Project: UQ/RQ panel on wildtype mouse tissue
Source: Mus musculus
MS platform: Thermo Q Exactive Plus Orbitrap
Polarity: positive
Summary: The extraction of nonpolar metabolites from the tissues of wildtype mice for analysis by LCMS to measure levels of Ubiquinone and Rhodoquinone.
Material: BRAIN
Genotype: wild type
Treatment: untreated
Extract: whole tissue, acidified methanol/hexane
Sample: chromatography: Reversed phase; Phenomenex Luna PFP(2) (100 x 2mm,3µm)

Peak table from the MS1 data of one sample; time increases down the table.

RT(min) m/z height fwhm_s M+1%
4.21 643.524 5.3e4 9 -
4.21 654.510 4.9e4 6 -
4.21 649.498 4.5e4 14 -
4.21 665.007 4.5e4 16 -
4.21 601.475 4.4e4 11 -
4.21 692.526 4.1e4 9 -
4.21 810.104 3.8e4 10 -
4.21 633.992 3.5e4 13 -
4.21 795.457 3.2e4 9 -
4.21 791.533 3.2e4 4 -
4.21 715.554 3.2e4 7 -
4.21 841.674 3.1e4 5 -
4.21 852.125 2.9e4 4 -
4.21 839.663 2.6e4 4 -
4.21 762.509 2.6e4 4 -
4.21 655.494 2.6e4 7 -
4.22 635.991 4.5e4 9 -
4.23 619.457 8.0e4 12 65
4.23 830.632 4.6e4 6 -
4.23 618.480 3.0e4 11 -
4.23 853.622 2.4e4 12 -
4.24 607.391 8.1e4 2 43
4.24 698.534 5.1e4 5 -
4.24 823.105 4.7e4 10 32
4.24 881.650 4.4e4 13 -
4.24 928.643 4.1e4 6 82
4.24 936.585 3.6e4 4 -
4.24 954.713 2.6e4 5 -
4.25 736.533 8.2e4 6 -
4.25 685.387 7.4e4 9 -
4.25 678.003 7.3e4 12 -
4.25 758.561 6.2e4 3 -
4.25 707.528 6.0e4 9 -
4.25 640.542 5.9e4 5 -
4.25 610.503 5.3e4 13 -
4.25 674.515 5.3e4 9 63
4.25 894.713 4.6e4 9 -
4.25 817.678 4.5e4 4 -
4.25 653.560 3.5e4 4 -
4.25 666.563 3.5e4 9 -
4.25 626.499 3.5e4 3 -
4.25 871.723 3.4e4 2 -
4.25 926.696 3.3e4 3 -
4.25 952.711 3.2e4 3 -
4.25 917.707 3.1e4 7 -
4.25 613.513 3.1e4 15 -
4.25 904.707 3.0e4 10 -
4.25 604.535 2.7e4 5 -
4.25 651.552 2.7e4 9 -
4.25 970.729 2.6e4 3 -
4.25 647.442 2.5e4 7 -
4.25 881.299 2.5e4 6 -
4.25 976.713 2.3e4 6 -
4.25 611.519 2.2e4 7 -
4.26 721.572 7.7e4 3 -
4.26 882.667 4.6e4 9 -
4.26 829.648 4.0e4 4 -
4.26 669.511 3.9e4 6 -
4.26 767.520 3.0e4 5 -
4.26 713.538 2.3e4 9 -
4.26 915.671 2.3e4 5 -
4.28 633.491 7.9e4 12 -
4.28 850.671 7.4e4 5 -
4.28 816.637 7.0e4 7 -
4.28 644.602 6.8e4 3 -
4.28 828.657 6.5e4 4 -
4.28 794.087 5.8e4 12 29
4.28 604.456 5.4e4 12 -
4.28 935.608 4.6e4 6 -
4.28 871.706 4.1e4 5 -
4.28 766.540 3.8e4 2 -
4.28 642.372 3.7e4 22 -
4.28 621.535 2.5e4 8 -
4.29 880.645 6.4e4 8 -
4.29 692.033 5.1e4 10 -
4.29 635.448 3.2e4 9 -
4.29 879.286 2.5e4 12 -
4.30 843.722 8.8e4 6 -
4.30 696.602 4.6e4 11 -
4.30 885.704 4.5e4 12 -
4.30 659.518 4.2e4 18 -
4.30 992.746 4.1e4 9 -
4.30 674.508 4.0e4 3 -
4.30 660.490 3.9e4 8 -
4.30 715.565 3.7e4 4 -
4.30 876.655 3.3e4 7 -
4.30 625.560 2.8e4 8 -
4.31 869.722 8.6e4 6 -
4.31 868.681 7.6e4 15 -
4.31 652.556 6.3e4 14 -
4.31 882.681 5.9e4 4 84
4.31 701.545 5.7e4 15 -
4.31 654.579 5.7e4 10 -
4.31 867.673 5.6e4 15 -
4.31 714.553 5.5e4 8 -
4.31 940.718 4.3e4 7 -
4.31 630.503 4.3e4 6 -
4.31 611.622 3.9e4 20 -
4.31 629.506 3.8e4 11 -
4.31 689.518 3.7e4 8 -
4.31 668.594 3.6e4 7 -
4.31 650.547 3.6e4 3 -
4.31 615.493 3.5e4 16 -
4.31 916.670 3.4e4 7 -
4.31 845.600 3.4e4 7 -
4.31 925.703 3.3e4 2 -
4.31 982.734 3.3e4 6 -
4.31 939.720 3.3e4 6 -
4.31 601.478 3.3e4 6 -
4.31 887.658 3.1e4 9 -
4.31 872.621 3.1e4 12 -
4.31 973.725 3.1e4 12 -
4.31 958.719 2.8e4 12 -
4.31 890.672 2.6e4 4 -
4.31 988.694 2.6e4 8 -
4.31 881.139 2.5e4 7 -
4.31 681.603 2.5e4 4 -
4.32 840.655 8.8e4 6 50
4.32 896.704 8.4e4 6 -
4.32 739.643 7.9e4 6 -
4.32 665.454 7.4e4 18 -
4.32 620.607 6.5e4 3 -
4.32 908.696 5.6e4 9 -
4.32 788.628 5.4e4 2 -
4.32 742.572 5.4e4 12 76
4.32 994.755 4.5e4 6 -
4.32 968.740 4.0e4 5 -
4.32 966.740 4.0e4 10 -
4.32 740.625 3.9e4 6 -
4.32 926.723 3.8e4 4 -
4.32 980.749 3.7e4 9 -
4.32 943.714 3.6e4 11 80
4.32 931.683 3.4e4 9 -
4.32 955.715 3.2e4 6 -
4.32 972.736 3.2e4 14 -
4.32 708.613 3.1e4 4 -
4.32 741.562 3.1e4 9 -
4.32 889.630 2.9e4 3 -
4.32 829.578 2.9e4 4 -
4.32 927.714 2.8e4 4 -
4.32 723.496 2.8e4 6 -
4.32 916.685 2.8e4 6 -
4.32 906.707 2.7e4 6 -
4.32 901.684 2.6e4 5 -
4.32 933.704 2.6e4 4 -
4.32 605.539 2.5e4 7 -
4.32 959.705 2.3e4 3 -
4.33 852.651 9.6e4 4 -
4.33 638.572 7.3e4 11 55
4.33 694.605 6.4e4 11 54
4.33 622.544 4.2e4 11 60
4.33 770.606 4.2e4 4 -
4.33 604.522 3.4e4 2 -
4.33 649.538 3.2e4 4 -
4.33 891.707 2.8e4 11 -
4.33 914.708 2.8e4 6 -
4.33 873.621 2.8e4 11 -
4.33 953.718 2.7e4 11 -
4.33 626.576 2.3e4 5 -
4.34 839.645 6.6e4 4 -
4.34 670.520 6.0e4 3 -
4.34 721.054 5.2e4 10 -
4.34 970.745 3.6e4 4 -
4.34 621.435 3.5e4 10 -
4.34 763.569 3.5e4 4 -
4.34 944.710 3.0e4 9 -
4.34 619.424 2.3e4 6 -
4.34 902.579 2.2e4 2 -
4.35 629.607 7.8e4 7 -
4.35 893.705 6.8e4 6 -
4.35 722.515 5.0e4 7 -
4.35 779.095 4.4e4 7 -
4.35 860.664 4.1e4 8 -
4.35 938.734 4.0e4 9 -
4.35 773.432 2.4e4 7 -
4.35 677.584 2.2e4 4 -
4.36 785.679 6.1e4 6 -
4.36 861.652 2.6e4 3 -
4.37 793.690 8.8e4 5 -
4.37 685.549 4.7e4 9 -
4.37 636.563 4.6e4 8 -
4.37 700.553 3.5e4 6 69
4.37 995.760 3.0e4 7 -
4.37 951.743 2.9e4 6 -
4.38 865.155 7.5e4 6 31
4.38 870.695 4.2e4 3 -
4.38 936.729 4.2e4 10 -
4.38 708.628 3.2e4 4 -
4.38 626.497 2.3e4 6 -
4.38 767.532 2.2e4 5 -
4.39 656.227 7.6e4 2 60
4.39 917.710 5.2e4 9 -
4.39 984.762 5.0e4 9 -
4.39 913.737 4.1e4 7 -
4.39 605.528 3.1e4 2 -
4.39 985.778 3.0e4 4 -
4.39 919.573 3.0e4 4 91
4.39 855.615 2.9e4 3 -
4.40 829.694 9.4e4 6 -
4.40 665.635 5.6e4 3 -
4.40 894.173 5.2e4 6 -
4.40 918.730 3.8e4 7 -
4.40 686.402 3.1e4 17 -
4.40 626.592 2.6e4 7 -
4.40 730.425 2.5e4 10 -
4.41 676.527 2.6e4 6 -
4.42 621.615 6.9e4 5 -
4.42 923.196 3.1e4 5 -
4.42 627.414 2.3e4 2 -
4.42 601.465 2.3e4 6 -
4.43 852.668 8.4e4 3 -
4.43 909.704 6.1e4 7 -
4.44 758.618 5.1e4 3 -
4.44 733.544 2.5e4 6 -
4.45 694.457 2.8e4 2 -
4.45 611.357 2.8e4 25 -
4.46 927.740 4.9e4 7 -
4.46 696.620 4.8e4 5 -
4.46 678.591 4.7e4 12 -
4.46 967.752 4.6e4 6 -
4.46 737.637 3.6e4 5 -
4.47 852.250 8.4e4 2 -
4.47 996.786 6.8e4 3 -
4.48 600.608 9.0e4 6 56
4.48 775.597 8.8e4 2 -
4.48 972.748 7.3e4 4 -
4.49 981.782 7.9e4 5 -
4.50 929.778 8.2e4 3 -
4.51 625.395 6.6e4 6 -
4.51 727.598 6.5e4 8 -
4.51 642.360 5.4e4 6 -
4.52 689.524 5.5e4 4 -
4.53 718.537 7.8e4 6 -
4.53 692.505 7.7e4 7 -
4.53 629.617 7.5e4 5 -
4.53 674.526 5.4e4 4 -
4.54 729.424 6.4e4 9 -
4.54 671.560 6.2e4 4 -
4.54 608.403 6.0e4 3 -
4.55 996.778 7.0e4 3 -
4.56 994.767 9.2e4 4 -
4.56 708.637 8.4e4 4 -
4.56 657.561 8.1e4 4 -
4.56 678.480 8.0e4 312 -
4.56 694.636 6.7e4 4 -
4.56 738.657 5.4e4 4 -
4.57 944.732 8.9e4 4 -
4.57 926.743 8.6e4 3 76
4.57 608.575 8.1e4 5 -
4.57 882.691 7.9e4 3 -
4.57 628.499 6.7e4 81 -
4.57 743.627 5.8e4 7 -
4.57 623.385 4.7e4 2 -
4.57 670.560 4.1e4 7 -
4.58 953.755 7.6e4 8 -
4.58 678.605 4.8e4 7 -
4.58 696.636 4.0e4 5 -
4.59 639.654 7.4e4 2 -
4.59 733.545 6.4e4 6 -
4.59 752.686 5.1e4 6 -
4.59 957.857 5.0e4 3 -
4.60 926.761 4.6e4 6 -
4.61 963.792 7.5e4 6 -
4.61 766.534 3.2e4 3 -
4.62 662.596 7.5e4 4 -
4.62 716.551 5.3e4 6 -
4.62 990.796 3.7e4 3 -
4.62 661.496 2.7e4 7 -
4.62 699.603 2.4e4 5 -
4.63 968.733 5.2e4 6 -
4.63 972.782 4.1e4 4 -
4.63 890.739 3.8e4 4 -
4.63 817.580 2.3e4 4 -
4.63 773.446 2.3e4 20 -
4.64 950.772 7.1e4 4 76
4.64 769.637 5.7e4 4 -
4.64 948.783 5.3e4 6 -
4.64 688.626 4.5e4 5 66
4.64 646.607 2.8e4 5 -
4.65 916.748 9.3e4 6 -
4.65 801.678 7.5e4 7 -
4.65 917.738 7.0e4 2 -
4.65 720.651 6.7e4 6 -
4.65 942.719 5.8e4 4 -
4.65 854.696 5.7e4 5 -
4.65 874.759 5.0e4 5 -
4.65 721.643 3.5e4 6 -
4.65 642.512 3.1e4 9 -
4.65 634.616 3.0e4 6 -
4.65 614.478 2.9e4 4 -
4.65 696.585 2.8e4 3 -
4.65 904.745 2.3e4 4 -
4.66 918.742 9.5e4 4 -
4.66 944.750 7.9e4 5 80
4.66 941.699 7.3e4 6 -
4.66 679.461 7.1e4 4 -
4.66 778.700 6.9e4 4 56
4.66 869.682 6.8e4 9 -
4.66 644.587 6.6e4 5 -
4.66 804.679 5.8e4 5 -
4.66 831.705 5.5e4 5 -
4.66 742.621 5.5e4 6 -
4.66 949.721 5.4e4 7 -
4.66 863.639 4.6e4 6 -
4.66 878.698 4.5e4 3 -
4.66 857.730 4.2e4 5 -
4.66 974.785 3.3e4 3 -
4.66 921.588 3.1e4 4 -
4.66 645.598 2.8e4 3 -
4.66 746.667 2.5e4 4 -
4.66 689.508 2.5e4 6 -
4.66 620.590 2.4e4 7 65
4.67 696.474 9.8e4 2 -
4.67 618.561 9.0e4 5 41
4.67 872.724 8.1e4 4 -
4.67 676.611 7.8e4 7 48
4.67 897.736 7.7e4 4 -
4.67 883.695 5.6e4 6 -
4.67 977.771 4.9e4 5 -
4.67 882.704 3.3e4 5 -
4.67 626.485 2.9e4 5 -
4.67 651.542 2.6e4 5 -
4.67 803.681 2.4e4 6 -
4.68 980.799 6.7e4 5 61
4.68 621.437 3.1e4 12 -
4.68 642.372 2.9e4 39 -
4.68 735.537 2.4e4 15 -
4.69 766.536 9.1e4 6 50
4.69 702.628 3.4e4 4 -
4.69 704.401 3.3e4 5 -
4.69 922.589 2.6e4 17 -
4.69 931.715 2.5e4 4 -
4.69 649.441 2.3e4 9 -
4.70 775.554 9.7e4 4 -
4.70 806.405 9.5e4 2 -
4.70 706.499 8.4e4 4 47
4.70 861.616 8.2e4 3 -
4.70 663.757 7.9e4 2 -
4.70 797.381 7.6e4 2 -
4.70 663.154 6.5e4 4 48
4.70 680.236 6.2e4 3 55
4.70 708.252 5.9e4 3 -
4.70 721.506 5.9e4 5 -
4.70 708.770 5.8e4 3 -
4.70 766.379 5.2e4 3 50
4.70 791.543 4.1e4 4 -
4.70 681.727 3.9e4 4 -
4.70 780.562 3.3e4 4 -
4.70 647.429 3.3e4 3 -
4.70 749.546 3.1e4 6 -
4.71 734.654 6.8e4 5 50
4.71 748.549 3.0e4 15 -
4.71 694.493 2.9e4 4 -
4.71 818.574 2.4e4 5 -
4.71 803.584 2.4e4 7 -
4.71 673.519 2.2e4 4 -
4.72 819.579 5.2e4 9 -
4.73 864.674 8.2e4 4 78
4.73 842.707 7.4e4 16 -
4.73 756.644 5.3e4 4 -
4.73 788.632 5.2e4 5 53
4.73 716.538 3.6e4 10 -
4.73 614.483 3.5e4 20 -
4.73 904.594 3.2e4 9 -
4.73 674.505 3.1e4 4 63
4.73 760.667 3.1e4 4 -
4.73 962.761 2.9e4 4 -
4.73 804.598 2.8e4 9 -
4.73 642.503 2.6e4 9 -
4.74 936.771 9.0e4 4 66
4.74 926.747 8.6e4 4 -
4.74 632.580 8.1e4 2 48
4.74 925.713 8.1e4 20 -
4.74 783.660 7.2e4 6 -
4.74 931.737 5.5e4 4 71
4.74 809.684 5.1e4 15 -
4.74 883.680 4.8e4 5 -
4.74 933.707 4.4e4 9 -
4.74 955.771 4.3e4 9 -
4.74 802.692 4.1e4 4 -
4.74 881.664 4.0e4 13 -
4.74 971.761 3.9e4 15 -
4.74 960.749 3.9e4 9 51
4.74 631.542 3.8e4 10 -
4.74 679.475 3.1e4 6 -
4.74 601.561 3.1e4 4 -
4.74 973.735 3.0e4 6 -
4.75 957.734 7.4e4 5 80
4.75 658.602 7.3e4 4 47
4.75 978.798 5.9e4 6 -
4.75 600.561 4.6e4 5 -
4.75 900.738 4.3e4 5 -
4.75 651.642 2.4e4 7 -
4.75 966.783 2.4e4 5 -
4.76 952.777 9.7e4 2 65
4.76 634.455 7.2e4 326 45
4.76 817.712 6.6e4 4 69
4.76 943.727 6.1e4 15 -
4.76 840.698 6.1e4 11 -
4.76 843.700 5.1e4 8 82
